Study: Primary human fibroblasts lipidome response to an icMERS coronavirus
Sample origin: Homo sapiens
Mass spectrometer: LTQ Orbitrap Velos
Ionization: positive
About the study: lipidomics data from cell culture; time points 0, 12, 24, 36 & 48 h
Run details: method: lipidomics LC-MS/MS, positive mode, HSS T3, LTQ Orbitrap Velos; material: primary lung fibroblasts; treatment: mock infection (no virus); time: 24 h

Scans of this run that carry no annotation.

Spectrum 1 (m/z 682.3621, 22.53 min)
393.086 39
525.180 155
581.242 999
637.305 505

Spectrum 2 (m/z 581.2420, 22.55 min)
147.117 46
239.047 59
295.110 28
337.024 280
393.087 431
469.118 229
525.181 999
526.184 50
581.243 981

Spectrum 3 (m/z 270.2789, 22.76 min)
71.046 103
85.049 65
124.141 107
124.919 60
127.110 153
156.129 53
164.058 90
174.176 39
198.240 79
204.205 112
205.846 117
207.239 76
210.118 110
214.166 35
228.287 251
229.138 35
234.296 265
235.299 280
238.219 130
252.302 999
253.311 507
254.717 40

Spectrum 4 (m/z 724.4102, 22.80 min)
184.111 54
398.824 40
490.420 21
521.532 55
600.630 30
604.753 25
626.991 40
647.566 162
653.530 25
664.444 36
665.683 31
674.683 188
675.551 639
681.626 37
688.815 24
690.528 999
691.197 44
692.597 217
706.880 80

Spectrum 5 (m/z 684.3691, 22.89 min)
425.449 46
429.190 386
430.208 48
439.464 124
481.365 37
485.380 68
543.465 114
553.128 40
562.568 104
569.557 86
582.752 50
583.443 43
596.585 40
597.493 71
599.581 49
607.713 68
610.523 36
611.579 42
624.598 51
625.691 184
634.757 104
635.676 246
639.495 999
650.623 125
652.628 75
665.882 62
666.625 165
667.630 114

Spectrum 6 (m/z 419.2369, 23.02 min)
116.979 336
167.054 24
181.022 32
193.062 195
219.096 83
221.056 460
297.119 999
323.226 24
363.134 54
401.370 71

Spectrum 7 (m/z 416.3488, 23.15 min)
93.035 41
149.096 43
173.179 44
177.143 48
203.246 72
207.051 43
270.965 39
273.233 42
284.334 51
303.311 40
313.254 60
315.319 86
320.255 81
325.308 42
329.300 81
339.351 48
353.371 73
356.293 306
358.298 193
360.349 90
362.363 42
370.351 70
373.336 88
384.437 55
390.006 86
398.492 999
399.451 829
410.445 127

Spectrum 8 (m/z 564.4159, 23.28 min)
424.409 24
480.449 999
481.449 127
508.477 400
509.547 47
546.439 60
547.452 49

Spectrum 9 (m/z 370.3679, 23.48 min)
106.086 569
140.997 43
155.143 111
167.179 46
183.174 202
309.277 167
352.357 640
370.370 999

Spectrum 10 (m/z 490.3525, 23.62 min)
347.198 230
378.354 27
417.463 31
430.323 27
434.343 25
445.397 64
454.449 21
458.240 33
472.483 181
473.356 999
481.725 31
482.494 36

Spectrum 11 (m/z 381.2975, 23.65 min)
109.116 46
112.966 82
127.062 155
151.131 27
163.178 29
169.058 37
181.142 28
226.201 29
235.175 34
237.223 35
259.296 24
269.303 24
277.253 187
291.333 73
297.291 33
299.327 33
307.359 30
321.274 62
323.301 29
334.339 28
335.383 125
339.379 23
345.381 51
346.363 58
349.368 42
350.382 145
363.425 999
364.429 65

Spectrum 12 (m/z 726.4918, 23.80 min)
184.226 59
285.038 30
503.358 30
504.404 28
522.536 25
622.544 30
624.918 49
628.703 78
649.538 299
659.681 25
666.656 55
667.690 181
668.672 47
676.746 283
677.571 763
678.197 30
690.346 31
692.590 999
694.627 173
717.637 21
